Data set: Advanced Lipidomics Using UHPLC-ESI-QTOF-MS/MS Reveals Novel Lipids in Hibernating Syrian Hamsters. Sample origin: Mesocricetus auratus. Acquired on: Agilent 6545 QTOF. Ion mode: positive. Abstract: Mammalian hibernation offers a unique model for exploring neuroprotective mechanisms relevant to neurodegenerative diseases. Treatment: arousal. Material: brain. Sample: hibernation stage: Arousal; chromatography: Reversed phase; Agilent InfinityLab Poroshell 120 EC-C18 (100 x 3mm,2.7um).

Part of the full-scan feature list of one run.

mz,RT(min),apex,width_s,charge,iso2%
178.125,9.76,1.1e3,40,-,-
430.293,9.76,9.5e2,15,-,-
741.600,9.76,9.1e2,24,1,-
798.598,9.76,6.2e2,17,-,-
169.133,9.76,5.9e2,29,-,-
888.622,9.76,5.6e2,8,-,-
413.265,9.76,5.2e2,29,-,-
1026.472,9.76,5.1e2,9,-,-
457.288,9.76,4.9e2,28,-,-
950.596,9.78,2.8e3,10,1,23
838.546,9.78,2.4e3,19,-,-
437.352,9.78,1.8e3,15,-,-
732.591,9.78,1.6e3,17,1,-
1032.599,9.78,7.2e2,10,-,-
972.582,9.78,5.4e2,9,-,-
776.592,9.79,3.5e3,14,1,16
738.542,9.79,2.1e3,20,1,-
853.621,9.79,1.2e3,13,-,-
598.588,9.79,1.2e3,10,1,-
208.133,9.79,5.7e2,91,-,-
457.410,9.79,5.5e2,17,-,-
996.527,9.79,5.2e2,19,-,-
844.505,9.81,7.3e2,13,1,-
804.490,9.81,5.6e2,8,-,-
762.503,9.83,2.7e3,13,1,-
849.562,9.83,5.7e2,6,-,-
813.671,9.84,6.0e2,10,-,-
252.123,9.84,5.9e2,21,-,-
754.619,9.84,5.9e2,8,-,-
465.386,9.84,5.7e2,11,-,-
876.622,9.84,5.7e2,8,-,-
954.538,9.84,5.4e2,9,-,-
978.540,9.86,7.0e2,10,-,-
628.357,9.86,4.9e2,8,-,-
848.558,9.88,1.1e3,11,-,-
940.580,9.88,8.0e2,12,1,-
1020.528,9.88,7.2e2,12,1,-
157.140,9.88,6.0e2,46,-,-
370.386,9.88,5.6e2,17,-,-
863.543,9.88,5.0e2,7,-,-
